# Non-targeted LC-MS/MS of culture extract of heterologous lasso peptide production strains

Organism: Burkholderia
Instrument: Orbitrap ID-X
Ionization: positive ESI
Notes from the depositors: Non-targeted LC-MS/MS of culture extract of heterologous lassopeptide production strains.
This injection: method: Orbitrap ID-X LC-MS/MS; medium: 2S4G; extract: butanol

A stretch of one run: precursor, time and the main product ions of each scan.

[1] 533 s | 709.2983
# peak_mz	I
84.0826	250
128.0735	112
220.1383	96
374.1235	548
377.2315	95
402.1924	999
419.2190	671
428.1719	476
445.1992	206
518.1870	159
536.1987	102
573.2968	264
583.2702	282
617.2588	124

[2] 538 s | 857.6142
# peak_mz	I
365.1868	80
395.3018	83
412.2917	85
413.3095	999
429.3206	108
430.3063	72
431.3204	430
460.9563	75
839.4086	87

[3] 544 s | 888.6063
# peak_mz	I
158.0931	39
293.2120	99
337.2520	78
355.2649	52
400.2490	38
422.2301	58
429.3444	999
438.1977	32
462.2680	139
480.2761	36
482.2524	169
498.2138	62
498.2861	47

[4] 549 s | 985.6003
# peak_mz	I
154.0860	80
208.1332	154
268.1544	177
316.2286	122
317.2312	71
442.2603	106
443.2627	113
460.2700	78
470.2894	120
502.2773	65
872.5519	70
890.5600	229
908.5727	519
926.5809	999

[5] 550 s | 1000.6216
# peak_mz	I
126.0220	125
323.2749	77
341.2856	112
365.3216	74
383.3335	179
401.3445	167
431.3146	55
454.3914	35
463.2899	631
466.3010	999
481.3004	341

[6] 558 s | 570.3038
# peak_mz	I
89.0589	110
98.0592	123
133.0849	66
324.1908	76
340.1858	153
394.2331	402
396.2492	98
412.2069	459
420.2479	120
428.2379	111
438.2582	216
460.2656	108
482.2491	518
570.2993	999

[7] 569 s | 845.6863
# peak_mz	I
113.0960	89
161.1325	46
189.1641	44
213.1645	52
215.1798	74
227.1798	44
241.1956	82
253.1958	137
255.2117	50
281.2273	49
351.3058	637
369.3168	999
387.2895	268
387.3291	291

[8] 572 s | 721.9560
# peak_mz	I
84.0815	65
89.0610	60
153.9409	51
184.1154	72
369.2852	55
426.1330	52
432.2680	141
487.1564	56
533.2946	64
549.5286	66
580.5167	61
657.3433	61
665.9045	999

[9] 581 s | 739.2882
# peak_mz	I
84.0817	125
128.0720	63
129.1040	154
378.1316	509
404.1108	530
406.1273	522
432.1798	474
449.2059	999
457.1739	296
458.1577	193
475.1853	800
584.2692	123
585.2716	340
603.2836	813

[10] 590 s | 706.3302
# peak_mz	I
81.0710	94
83.0867	60
87.0453	61
95.0868	153
96.0901	48
109.1028	56
155.0728	548
241.1115	93
259.1223	59
345.1610	87
431.2004	58
563.5160	94
564.5182	125
565.5209	999

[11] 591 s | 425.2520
# peak_mz	I
69.0698	86
81.0696	88
89.0595	96
107.0855	112
109.1013	76
125.0960	59
126.0910	57
184.1118	97
185.1152	131
196.1114	77
197.1155	67
305.1185	115
379.2381	93
425.2530	999

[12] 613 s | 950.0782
# peak_mz	I
156.0652	393
173.1281	711
201.1231	543
213.0868	883
231.0975	408
243.0976	348
266.1499	281
296.1971	373
314.2075	323
316.1875	247
326.1709	552
344.1813	999
358.1971	292
457.2662	610

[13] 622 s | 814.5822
# peak_mz	I
252.1117	74
317.2267	85
330.2193	50
335.2365	350
337.2527	162
353.2470	963
355.2628	766
371.2583	437
373.2729	70
606.5109	60
642.4857	50
725.5134	273
743.5229	999
761.5334	378

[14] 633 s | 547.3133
# peak_mz	I
89.0593	362
103.0749	123
121.0643	92
133.0855	157
292.2354	81
357.1556	446
369.1925	103
379.1382	334
397.2492	156
401.1590	999
419.2310	594
441.2136	105
473.1795	178
516.2342	446

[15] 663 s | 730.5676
# peak_mz	I
83.0867	48
87.0453	139
89.0610	999
95.0869	90
109.1029	58
115.1137	70
117.0927	89
133.0881	679
135.1191	42
173.1567	173
177.1152	145
255.2362	86
503.3158	297
589.5309	592

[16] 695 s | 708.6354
# peak_mz	I
87.0453	44
89.0610	999
133.0881	667
177.1152	140
239.1533	56
283.1810	51
327.1614	33
327.2076	728
439.2128	127
495.2753	261
551.3401	148
607.4036	121
663.4686	104
708.6432	109

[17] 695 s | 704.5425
# peak_mz	I
89.0610	999
90.0643	160
91.0586	132
133.0880	576
134.0914	156
287.0132	167
301.0662	157
356.0774	142
357.0753	481
358.0753	210
359.0735	190
361.0334	156
505.3220	144
563.5148	619

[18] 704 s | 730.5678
# peak_mz	I
83.0863	40
85.1023	65
87.0451	123
89.0609	999
97.1020	37
117.0928	95
131.0711	38
133.0880	570
177.1150	132
221.1404	32
299.3007	53
343.3267	50
503.3157	74
713.5479	34

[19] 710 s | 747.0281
# peak_mz	I
87.0453	129
89.0610	999
131.0724	37
133.0880	606
177.1152	136
221.1421	36
547.3431	196

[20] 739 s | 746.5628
# peak_mz	I
87.0453	123
89.0610	999
131.0724	39
133.0880	625
177.1153	143
197.0843	80
198.0877	36
221.1424	38
547.3436	224

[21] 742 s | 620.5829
# peak_mz	I
89.0593	665
133.0856	472
151.0962	56
177.1119	68
195.1224	64
239.1489	999
620.5818	32

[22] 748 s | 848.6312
# peak_mz	I
89.0602	999
117.0917	47
131.0713	73
133.0869	849
175.0976	80
177.1139	218
221.1406	75
265.1665	48
353.2188	43
537.4887	52
591.3616	44
618.4914	47
635.3927	267
708.6262	46

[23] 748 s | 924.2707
# peak_mz	I
149.0452	297
223.0638	211
281.0529	303
285.0111	564
299.0629	504
300.0634	216
341.0202	257
355.0708	999
356.0712	622
359.0298	597
360.0298	288
371.1042	292
429.0896	320
430.0917	326

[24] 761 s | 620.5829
# peak_mz	I
89.0593	730
133.0856	549
151.0962	54
177.1121	70
195.1226	69
239.1490	999

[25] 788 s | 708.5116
# peak_mz	I
89.0610	87
384.1519	81
439.2126	107
440.2153	312
441.2188	220
495.2757	180
496.2789	834
497.2822	999
552.3428	398
553.3463	710
608.4061	197
609.4100	660
664.4691	69
665.4733	668

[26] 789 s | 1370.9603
# peak_mz	I
383.1460	47
439.2090	229
495.2712	877
551.3350	622
607.3976	627
663.4612	999
708.5187	181

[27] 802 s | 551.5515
# peak_mz	I
268.2652	65
281.2964	97
282.2809	999
295.3127	944
296.2966	886
299.3077	93
310.3117	45
313.3233	570
551.5541	110

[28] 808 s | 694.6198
# peak_mz	I
87.0436	42
89.0593	999
133.0855	683
177.1117	125
239.1492	50
283.1754	58
327.2015	701
694.6194	118

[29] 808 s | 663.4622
# peak_mz	I
89.0593	21
327.0779	34
383.1407	126
439.2030	308
495.2650	655
551.3275	302
607.3904	182
663.4635	999

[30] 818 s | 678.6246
# peak_mz	I
89.0593	999
133.0856	643
177.1120	125
195.1228	71
239.1486	45
283.1757	966
678.6215	98

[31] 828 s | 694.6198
# peak_mz	I
87.0439	31
89.0593	999
117.0911	39
133.0856	673
177.1120	129
195.1227	46
283.1755	100
327.2014	575
694.6190	100

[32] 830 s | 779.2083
# peak_mz	I
287.0084	191
299.0634	117
301.0602	230
355.0701	184
356.0712	307
357.0690	561
358.0693	483
359.0660	259
361.0273	200
362.0276	174
373.1014	143
374.1008	140
432.0888	141
779.2078	999

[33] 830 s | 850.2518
# peak_mz	I
149.0459	199
223.0658	227
281.0544	215
285.0127	438
299.0650	410
300.0658	229
355.0736	999
356.0743	798
359.0319	399
360.0324	274
371.1054	279
372.1064	230
429.0937	198
430.0949	229

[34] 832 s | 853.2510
# peak_mz	I
149.0452	230
285.0110	322
299.0634	452
300.0632	255
355.0706	740
356.0716	999
357.0694	841
358.0696	406
359.0297	338
360.0298	331
361.0271	297
372.1033	252
373.1021	235
431.0895	219

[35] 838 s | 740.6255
# peak_mz	I
87.0451	136
89.0609	999
95.0868	130
101.0611	97
113.1341	64
117.0926	104
131.0720	60
133.0880	641
151.1500	63
177.1151	150
221.1420	93
239.1534	191
351.2789	87
611.4834	86

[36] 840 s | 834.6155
# peak_mz	I
89.0602	999
90.0634	86
90.9771	80
133.0868	782
134.0901	149
158.9649	140
173.0799	118
177.1137	206
178.1168	83
226.9537	189
355.0719	142
359.0350	79
635.3895	69
636.3956	184
